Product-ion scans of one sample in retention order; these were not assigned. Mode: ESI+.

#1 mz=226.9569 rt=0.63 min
86.060, 3184 | 86.097, 1232 | 88.957, 1294 | 90.948, 2444 | 90.977, 1499 | 91.053, 924 | 100.932, 1664 | 108.957, 3860 | 113.963, 965 | 118.943, 1458 | 123.946, 5464 | 124.951, 986 | 125.960, 2197 | 128.950, 2793 | 131.972, 1252 | 132.969, 1541 | 136.954, 2649 | 146.960, 3757 | 154.962, 1129 | 157.998, 1150 | 163.941, 2239 | 167.979, 1581 | 171.971, 1315 | 179.956, 965 | 181.950, 10000 | 184.085, 1191 | 204.966, 2937 | 225.151, 1027.

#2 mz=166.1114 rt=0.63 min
45.034, 1003 | 56.049, 1326 | 72.936, 520 | 74.059, 754 | 80.944, 747 | 81.045, 520 | 84.958, 417 | 88.074, 498 | 92.048, 454 | 102.097, 615 | 103.057, 725 | 105.069, 2102 | 106.074, 710 | 116.965, 1289 | 118.086, 10000 | 119.096, 659 | 120.981, 696 | 122.086, 688 | 139.988, 520 | 144.961, 564 | 146.079, 447 | 164.091, 425.

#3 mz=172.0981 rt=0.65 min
52.939, 1818 | 56.050, 2500 | 71.067, 2090 | 71.930, 3001 | 74.060, 2636 | 86.062, 1909 | 90.903, 4818 | 90.949, 2772 | 94.065, 1818 | 97.009, 7501 | 97.064, 2136 | 98.023, 1954 | 98.059, 2409 | 107.949, 1909 | 108.958, 4500 | 112.076, 1954 | 112.955, 1727 | 114.096, 2045 | 125.960, 10000 | 130.063, 2045 | 130.086, 2000 | 131.974, 2136 | 133.051, 2727 | 148.975, 8501 | 149.982, 1909 | 150.024, 2090 | 153.074, 2364 | 156.099, 2545.

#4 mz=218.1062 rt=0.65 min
74.062, 583 | 80.050, 484 | 82.065, 1083 | 83.049, 861 | 87.048, 583 | 91.054, 574 | 93.052, 517 | 93.057, 697 | 94.065, 902 | 95.075, 591 | 96.082, 755 | 97.029, 607 | 100.077, 828 | 102.055, 500 | 108.081, 1830 | 110.061, 984 | 112.049, 591 | 112.077, 583 | 125.963, 476 | 126.093, 476 | 136.076, 533 | 146.964, 541 | 154.086, 1083 | 182.082, 1837 | 194.943, 517 | 194.983, 746 | 200.091, 4939 | 218.104, 10000.

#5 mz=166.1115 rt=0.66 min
54.034, 935 | 81.045, 10000 | 82.048, 458 | 105.070, 955 | 116.966, 421 | 118.087, 2888 | 122.071, 5903 | 139.097, 4910 | 140.082, 649 | 140.095, 410 | 166.108, 624.

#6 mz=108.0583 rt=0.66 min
51.023, 1237 | 53.039, 10000 | 54.034, 549 | 55.017, 4146 | 68.013, 952 | 79.018, 468 | 80.049, 1917 | 81.033, 806 | 81.045, 2634 | 87.004, 2336 | 90.948, 676 | 96.010, 1124.

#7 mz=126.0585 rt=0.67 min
51.023, 576 | 53.038, 4143 | 55.018, 1581 | 68.013, 720 | 80.050, 1715 | 108.044, 10000 | 109.048, 545 | 126.055, 5293.

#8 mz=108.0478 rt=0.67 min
51.023, 1283 | 53.038, 10000 | 55.018, 3604 | 63.023, 411 | 68.013, 841 | 80.049, 1658 | 81.034, 707 | 87.004, 769 | 108.045, 3088.

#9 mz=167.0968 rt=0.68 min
54.034, 1874 | 81.044, 10000 | 82.047, 505 | 122.071, 4868 | 123.074, 425 | 139.098, 4626 | 140.082, 431.

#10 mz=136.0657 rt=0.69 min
67.029, 551 | 91.054, 2206 | 92.024, 4474 | 94.040, 1650 | 109.051, 470 | 118.065, 470 | 119.035, 10000 | 120.041, 575 | 134.072, 612.

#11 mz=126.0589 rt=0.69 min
51.023, 601 | 53.039, 5000 | 55.018, 1605 | 68.013, 831 | 80.050, 1810 | 108.044, 10000 | 109.048, 434.

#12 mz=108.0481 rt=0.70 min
51.023, 1236 | 53.002, 638 | 53.038, 10000 | 53.997, 518 | 54.033, 464 | 54.041, 486 | 55.018, 4219 | 55.054, 703 | 65.038, 1004 | 67.042, 2377 | 68.014, 1389 | 79.017, 410 | 80.050, 3318 | 81.035, 570 | 82.065, 2744 | 87.004, 1324 | 92.049, 1186 | 94.028, 445 | 96.010, 654 | 108.045, 2096.

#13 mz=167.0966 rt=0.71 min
53.038, 1166 | 54.034, 1039 | 80.050, 720 | 81.045, 5972 | 82.049, 501 | 94.065, 643 | 106.065, 657 | 108.044, 10000 | 109.049, 524 | 122.060, 1016 | 122.071, 2385 | 125.070, 2529 | 126.055, 7593 | 139.098, 2751 | 147.074, 2134 | 149.071, 492 | 150.054, 1037.

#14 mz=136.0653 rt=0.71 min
52.019, 605 | 53.039, 1211 | 55.018, 1711 | 65.014, 796 | 65.039, 690 | 69.044, 1219 | 72.044, 1352 | 82.065, 930 | 91.054, 8205 | 92.024, 4991 | 92.050, 1247 | 93.057, 1219 | 94.040, 2231 | 94.065, 2556 | 96.044, 753 | 97.039, 6019 | 107.060, 627 | 108.080, 634 | 109.052, 1267 | 109.076, 2316 | 110.059, 2253 | 118.065, 683 | 119.035, 10000 | 120.041, 725 | 120.080, 627 | 121.044, 852 | 122.061, 1071 | 134.071, 8526.

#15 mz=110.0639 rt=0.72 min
51.023, 107 | 52.018, 106 | 53.002, 197 | 53.039, 287 | 53.997, 154 | 55.017, 141 | 55.054, 516 | 56.050, 77 | 65.039, 466 | 66.033, 67 | 67.018, 84 | 67.042, 1538 | 68.013, 62 | 68.049, 71 | 69.034, 124 | 76.019, 70 | 80.049, 652 | 81.055, 76 | 82.065, 1294 | 83.068, 88 | 87.004, 172 | 90.948, 66 | 92.049, 196 | 94.029, 137 | 95.036, 63 | 96.009, 95 | 110.060, 10000.

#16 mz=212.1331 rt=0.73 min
55.934, 409 | 70.065, 1127 | 81.044, 1323 | 82.065, 635 | 86.096, 435 | 96.080, 405 | 98.060, 485 | 107.073, 466 | 122.072, 403 | 122.097, 615 | 134.097, 466 | 139.098, 629 | 146.961, 782 | 154.086, 444 | 165.113, 460 | 166.086, 1674 | 194.117, 10000 | 195.121, 1024.

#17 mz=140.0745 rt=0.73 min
53.038, 813 | 67.055, 427 | 94.065, 1344 | 122.060, 10000 | 123.063, 608.

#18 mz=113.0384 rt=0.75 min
53.003, 650 | 68.013, 417 | 70.029, 8145 | 95.024, 1108 | 96.008, 10000 | 111.063, 533 | 113.035, 7202.

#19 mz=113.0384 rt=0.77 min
53.002, 515 | 68.013, 538 | 70.029, 9146 | 95.024, 1202 | 96.008, 10000 | 97.010, 471 | 108.958, 424 | 113.034, 7109.

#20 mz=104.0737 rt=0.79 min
45.023, 1697 | 45.033, 8789 | 46.027, 1515 | 51.023, 3274 | 51.035, 728 | 53.036, 1152 | 55.934, 5273 | 58.065, 3152 | 62.060, 10000 | 63.027, 1212 | 70.940, 667 | 72.937, 909 | 74.098, 667 | 79.052, 606 | 80.050, 1697 | 84.044, 2122 | 86.006, 1091 | 86.060, 1697 | 88.021, 1576 | 88.075, 1515 | 95.022, 1637 | 95.051, 1394 | 96.010, 667 | 96.999, 728 | 97.006, 1333 | 102.076, 909 | 102.128, 5093.

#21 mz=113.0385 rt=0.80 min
53.002, 535 | 68.013, 596 | 70.029, 9590 | 95.025, 1290 | 96.008, 10000 | 97.011, 574 | 108.959, 404 | 113.035, 7861.

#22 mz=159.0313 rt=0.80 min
55.934, 3594 | 70.063, 812 | 72.937, 3423 | 84.078, 797 | 89.938, 828 | 90.948, 2546 | 97.009, 10000 | 98.061, 844 | 106.991, 2000 | 108.958, 8252 | 113.965, 828 | 118.958, 859 | 125.002, 7358 | 125.961, 2141 | 126.968, 2937 | 129.025, 2500 | 130.066, 3203 | 131.118, 6484 | 131.977, 1625 | 132.087, 1312 | 132.120, 1234 | 135.059, 922 | 140.956, 984 | 146.961, 1953 | 148.982, 922 | 149.992, 969 | 151.973, 1063 | 153.957, 3672.

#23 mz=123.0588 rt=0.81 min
51.023, 1037 | 53.039, 1996 | 54.040, 474 | 67.054, 496 | 77.038, 451 | 78.034, 1409 | 80.050, 8589 | 80.948, 496 | 81.056, 958 | 83.053, 564 | 83.061, 1849 | 90.949, 868 | 93.046, 474 | 94.065, 1624 | 96.044, 4712 | 96.080, 688 | 97.077, 552 | 99.947, 699 | 105.047, 598 | 105.069, 913 | 106.030, 767 | 107.061, 676 | 108.959, 2311 | 109.052, 1331 | 112.041, 834 | 116.965, 1218 | 117.958, 744 | 123.055, 10000.

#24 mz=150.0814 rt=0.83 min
54.033, 660 | 55.029, 1385 | 57.045, 1168 | 79.028, 685 | 81.031, 685 | 82.040, 665 | 86.060, 931 | 92.025, 916 | 94.040, 3716 | 96.054, 861 | 104.048, 660 | 106.040, 1994 | 108.044, 10000 | 108.055, 1349 | 109.052, 1375 | 109.075, 961 | 110.059, 821 | 112.049, 871 | 119.038, 564 | 122.058, 559 | 123.066, 3292 | 127.052, 695 | 131.060, 1173 | 133.051, 5102 | 133.075, 554 | 134.059, 2004 | 135.054, 740 | 148.060, 564.

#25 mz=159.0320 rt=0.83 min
45.032, 966 | 55.935, 8516 | 56.935, 889 | 71.930, 915 | 72.937, 3457 | 84.067, 750 | 90.947, 5249 | 97.008, 6821 | 100.022, 4180 | 100.084, 1131 | 106.991, 1068 | 108.958, 10000 | 111.093, 2644 | 112.021, 991 | 113.968, 1881 | 123.944, 2478 | 125.002, 4739 | 125.961, 4092 | 126.969, 2135 | 128.017, 7368 | 128.952, 1016 | 129.024, 5122 | 130.065, 2732 | 131.118, 8232 | 131.974, 2109 | 135.945, 1652 | 146.963, 3113 | 153.958, 3291.

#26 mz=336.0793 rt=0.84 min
95.062, 4417 | 95.085, 6493 | 103.065, 6366 | 107.091, 6108 | 113.061, 4027 | 114.060, 6493 | 116.950, 4676 | 123.083, 4676 | 133.065, 4156 | 136.069, 6108 | 137.030, 5586 | 138.048, 4417 | 149.994, 7405 | 153.059, 4937 | 159.027, 6493 | 177.941, 5066 | 180.990, 5066 | 212.015, 9225 | 216.979, 6108 | 240.971, 4937 | 250.021, 4546 | 270.975, 6493 | 272.072, 4156 | 273.996, 5715 | 278.974, 9093 | 281.129, 4288 | 322.055, 6108 | 334.128, 10000.

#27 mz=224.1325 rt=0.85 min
94.065, 507 | 96.080, 408 | 107.073, 571 | 122.096, 764 | 134.096, 587 | 166.086, 2463 | 192.102, 521 | 194.117, 10000 | 195.120, 969.

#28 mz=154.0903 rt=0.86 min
53.038, 443 | 80.050, 406 | 91.054, 630 | 93.057, 1313 | 94.064, 687 | 96.044, 731 | 108.081, 1434 | 110.035, 1248 | 111.044, 420 | 116.965, 494 | 122.060, 1451 | 126.054, 708 | 130.982, 599 | 136.075, 10000 | 137.079, 708 | 138.030, 865 | 139.062, 924.

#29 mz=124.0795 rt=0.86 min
53.038, 309 | 55.056, 134 | 56.050, 114 | 68.014, 100 | 79.054, 208 | 80.050, 2089 | 81.057, 792 | 83.051, 119 | 83.059, 250 | 84.045, 114 | 86.893, 139 | 94.065, 787 | 95.061, 101 | 95.966, 131 | 96.045, 293 | 96.080, 773 | 99.948, 106 | 105.037, 134 | 105.045, 98 | 106.066, 209 | 108.044, 183 | 108.959, 444 | 109.053, 1025 | 111.033, 96 | 112.041, 150 | 117.957, 206 | 122.059, 226 | 124.076, 10000.

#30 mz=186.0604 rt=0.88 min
55.934, 1190 | 58.065, 693 | 68.049, 1611 | 72.044, 1194 | 86.060, 10000 | 94.065, 939 | 95.061, 773 | 96.044, 654 | 96.081, 1545 | 108.044, 689 | 108.958, 1190 | 111.092, 1251 | 114.054, 2773 | 114.092, 1711 | 119.060, 790 | 121.076, 834 | 122.057, 2032 | 125.961, 825 | 126.968, 641 | 131.974, 649 | 134.061, 799 | 136.953, 825 | 139.086, 615 | 149.071, 1019 | 154.964, 839 | 157.097, 1326 | 167.080, 1041 | 186.057, 807.

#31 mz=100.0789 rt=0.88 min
55.054, 1484 | 55.934, 1394 | 56.049, 454 | 56.966, 576 | 57.069, 728 | 58.065, 4092 | 60.045, 576 | 65.940, 939 | 70.065, 1030 | 71.048, 637 | 72.033, 545 | 72.046, 1394 | 72.936, 1212 | 79.016, 818 | 82.065, 1000 | 85.006, 454 | 85.951, 1091 | 87.005, 1182 | 87.958, 606 | 88.004, 970 | 88.022, 848 | 90.949, 1545 | 91.040, 757 | 95.950, 545 | 96.009, 970 | 97.010, 788 | 98.047, 1152 | 100.076, 10000.

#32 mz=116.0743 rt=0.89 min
55.018, 2006 | 55.054, 10000 | 55.931, 472 | 55.936, 747 | 57.034, 812 | 58.065, 1311 | 59.073, 957 | 69.033, 485 | 69.068, 537 | 70.064, 2070 | 71.047, 1061 | 72.080, 564 | 72.937, 760 | 74.062, 406 | 88.073, 524 | 90.947, 1271 | 91.054, 931 | 93.044, 524 | 97.010, 1101 | 97.029, 537 | 98.061, 1835 | 99.064, 905 | 106.977, 459 | 108.959, 3159 | 114.057, 432.

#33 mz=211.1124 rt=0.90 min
70.065, 805 | 106.065, 737 | 124.075, 1020 | 134.060, 8345 | 135.063, 796 | 140.070, 906 | 151.086, 445 | 152.070, 10000 | 153.074, 802.

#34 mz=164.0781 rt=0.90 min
58.065, 808 | 72.044, 581 | 94.065, 477 | 100.076, 10000 | 101.080, 532 | 105.037, 854 | 105.070, 718 | 116.966, 423 | 119.061, 407 | 120.055, 580 | 122.062, 408 | 123.067, 464 | 145.076, 1177 | 147.091, 433 | 148.075, 501 | 162.076, 812.

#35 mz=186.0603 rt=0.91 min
55.054, 930 | 55.934, 1300 | 60.044, 1534 | 68.048, 952 | 69.069, 1678 | 70.065, 3870 | 72.044, 907 | 86.060, 3635 | 90.948, 975 | 94.065, 975 | 96.080, 3394 | 98.061, 1444 | 108.958, 2585 | 112.080, 688 | 114.053, 990 | 114.091, 10000 | 122.058, 2094 | 123.944, 831 | 126.972, 809 | 136.954, 1473 | 137.071, 952 | 139.087, 2245 | 146.964, 1473 | 149.074, 824 | 153.955, 1126 | 154.964, 695 | 157.098, 1345 | 181.952, 1096.

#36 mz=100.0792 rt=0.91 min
53.000, 1448 | 53.031, 724 | 53.939, 634 | 55.055, 995 | 55.934, 1222 | 56.050, 4253 | 58.064, 3394 | 59.061, 1312 | 67.052, 634 | 71.012, 1267 | 72.045, 1403 | 72.936, 1177 | 74.094, 1222 | 79.018, 724 | 80.047, 1628 | 82.064, 724 | 85.027, 724 | 87.004, 4072 | 88.023, 1628 | 90.947, 1765 | 96.009, 769 | 97.006, 1086 | 98.006, 1267 | 100.079, 10000.

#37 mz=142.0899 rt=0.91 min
46.029, 5215 | 55.018, 3311 | 55.055, 4568 | 56.050, 3237 | 57.034, 6440 | 58.029, 2805 | 58.064, 3311 | 69.069, 9316 | 70.064, 5034 | 71.069, 3884 | 79.053, 10000 | 83.049, 4568 | 86.059, 3525 | 90.948, 4929 | 96.081, 6548 | 97.065, 8237 | 98.059, 6401 | 100.075, 3311 | 105.044, 3311 | 108.044, 2517 | 108.958, 9858 | 114.093, 3418 | 116.966, 9819 | 122.059, 4028 | 126.056, 4819 | 126.969, 3850 | 134.985, 2590 | 140.072, 3274.

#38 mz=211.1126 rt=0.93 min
70.065, 704 | 106.065, 634 | 124.076, 904 | 134.060, 9102 | 135.063, 613 | 140.071, 778 | 152.071, 10000 | 153.074, 801.

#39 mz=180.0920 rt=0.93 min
46.066, 485 | 71.063, 289 | 82.042, 286 | 91.054, 779 | 93.057, 259 | 93.069, 265 | 103.054, 845 | 107.036, 298 | 108.044, 253 | 110.036, 3572 | 119.049, 253 | 121.031, 1257 | 121.065, 2795 | 122.060, 809 | 128.046, 851 | 131.974, 292 | 131.978, 265 | 135.031, 518 | 136.075, 740 | 137.083, 617 | 138.057, 485 | 138.090, 277 | 147.052, 250 | 150.059, 307 | 153.042, 1707 | 163.085, 400 | 178.084, 283 | 180.088, 10000.

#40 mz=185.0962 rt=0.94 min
56.943, 496 | 60.044, 2998 | 70.065, 10000 | 72.937, 486 | 83.923, 408 | 86.060, 801 | 90.947, 821 | 96.081, 1843 | 97.969, 447 | 98.060, 1179 | 108.959, 1956 | 113.964, 477 | 114.055, 1061 | 114.092, 2839 | 124.063, 418 | 125.069, 442 | 126.974, 585 | 127.049, 914 | 131.975, 1808 | 137.070, 776 | 137.079, 575 | 139.087, 2324 | 140.090, 457 | 154.075, 501 | 157.097, 2300 | 159.970, 442 | 167.080, 437.

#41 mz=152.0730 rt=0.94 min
56.049, 1059 | 80.050, 1973 | 92.049, 886 | 93.056, 1193 | 94.045, 991 | 95.049, 895 | 96.044, 1376 | 106.064, 943 | 108.045, 1088 | 108.958, 1261 | 109.027, 876 | 109.034, 1049 | 109.040, 1165 | 110.034, 2908 | 110.060, 3909 | 111.044, 2473 | 113.964, 991 | 116.967, 1541 | 121.043, 886 | 122.060, 1521 | 124.039, 1549 | 124.075, 1954 | 133.052, 1213 | 134.060, 10000 | 136.075, 3301 | 139.063, 4351 | 150.085, 1068 | 152.070, 6470.

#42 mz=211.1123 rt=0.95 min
70.065, 862 | 106.066, 582 | 124.075, 1156 | 125.071, 1159 | 134.060, 8599 | 135.064, 653 | 140.070, 817 | 151.087, 480 | 152.070, 10000 | 153.073, 829 | 195.077, 696.

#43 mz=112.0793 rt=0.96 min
54.033, 2482 | 55.018, 5161 | 55.054, 2769 | 55.934, 1332 | 56.014, 726 | 56.048, 3418 | 59.932, 1028 | 65.040, 999 | 67.032, 696 | 67.042, 983 | 67.054, 2632 | 69.069, 1453 | 70.028, 2300 | 72.937, 817 | 82.065, 787 | 83.036, 1135 | 84.081, 2194 | 87.004, 7383 | 90.947, 2224 | 95.023, 1316 | 95.049, 1271 | 96.008, 6655 | 97.010, 787 | 98.009, 1165 | 99.947, 1467 | 107.013, 756 | 108.959, 9336 | 110.059, 10000.

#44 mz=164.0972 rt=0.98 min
67.028, 672 | 71.062, 1368 | 81.032, 896 | 92.024, 1331 | 94.039, 2494 | 96.055, 937 | 105.045, 1933 | 105.070, 1100 | 107.037, 1088 | 108.043, 2818 | 109.026, 1090 | 116.967, 626 | 119.035, 3124 | 120.044, 3729 | 120.055, 1478 | 121.050, 10000 | 122.059, 4214 | 123.067, 2105 | 135.067, 705 | 137.081, 664 | 145.075, 1495 | 147.055, 893 | 148.062, 1976 | 149.069, 2740 | 150.042, 2140 | 152.032, 9040 | 162.066, 710 | 162.077, 3798.

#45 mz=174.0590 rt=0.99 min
53.039, 1690 | 55.054, 679 | 60.044, 764 | 69.070, 902 | 70.065, 1697 | 77.039, 1349 | 91.053, 1216 | 95.048, 615 | 96.080, 2217 | 97.064, 997 | 102.046, 943 | 103.053, 3678 | 104.050, 497 | 105.047, 565 | 114.091, 5149 | 117.057, 645 | 118.065, 568 | 119.049, 463 | 128.050, 2941 | 129.043, 625 | 129.056, 666 | 130.065, 10000 | 131.069, 1021 | 133.052, 662 | 146.059, 9602 | 147.063, 936 | 156.101, 1825 | 161.047, 494.

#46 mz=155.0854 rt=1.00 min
58.029, 472 | 70.065, 10000 | 71.068, 437 | 82.065, 2487 | 85.040, 636 | 99.092, 747 | 127.086, 2413.

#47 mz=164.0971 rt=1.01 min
71.061, 1464 | 81.032, 1189 | 92.024, 1561 | 93.045, 810 | 94.040, 3261 | 96.055, 1097 | 105.045, 1241 | 105.070, 2558 | 107.034, 990 | 108.043, 2370 | 109.026, 1153 | 116.967, 894 | 119.035, 4780 | 120.043, 3285 | 120.055, 3132 | 121.051, 9866 | 122.058, 5220 | 123.068, 2034 | 137.084, 814 | 145.076, 1045 | 147.090, 814 | 148.038, 886 | 148.062, 2210 | 149.069, 3642 | 150.042, 930 | 152.032, 10000 | 162.066, 1549 | 162.077, 4053.

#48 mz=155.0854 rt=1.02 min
58.029, 450 | 70.065, 10000 | 82.065, 2220 | 85.040, 482 | 99.092, 643 | 127.086, 1610.

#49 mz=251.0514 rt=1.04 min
81.044, 3665 | 98.984, 1509 | 109.076, 1554 | 110.071, 2550 | 121.080, 1041 | 122.071, 5975 | 123.077, 1101 | 130.093, 1056 | 136.059, 2956 | 137.072, 2217 | 139.097, 1599 | 140.083, 890 | 152.069, 1117 | 153.044, 1071 | 153.110, 950 | 154.960, 920 | 162.060, 890 | 163.096, 2596 | 164.112, 980 | 168.065, 875 | 178.045, 830 | 181.110, 10000 | 189.103, 920 | 199.093, 950 | 207.111, 1418 | 235.033, 1026 | 249.121, 815 | 249.134, 1418.

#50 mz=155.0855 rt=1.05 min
58.029, 482 | 70.065, 10000 | 82.065, 2178 | 85.040, 513 | 99.092, 574 | 127.087, 1556.

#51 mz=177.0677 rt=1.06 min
53.038, 2300 | 80.049, 2834 | 91.054, 10000 | 97.009, 1700 | 100.075, 1967 | 103.053, 2400 | 105.070, 4067 | 105.076, 3601 | 109.076, 2634 | 114.089, 4500 | 117.057, 2467 | 117.063, 1801 | 118.042, 2367 | 118.065, 3501 | 119.051, 1666 | 121.066, 1866 | 125.001, 3367 | 130.065, 8335 | 131.071, 2200 | 131.983, 3066 | 133.050, 2134 | 133.077, 1666 | 134.059, 2734 | 134.082, 2034 | 140.042, 2566 | 158.068, 2566 | 160.053, 2666 | 175.086, 2566.

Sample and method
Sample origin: Salinispora arenicola
Instrument: QToF Bruker Impact 2
This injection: time: 14 days; setting: solid culture; material: culture extract; strain: SH-78; extract: ethyl acetate; medium: A1 solid agar medium
Dataset: Salinispora Arenicola Culture Solide 14 jours Acetate
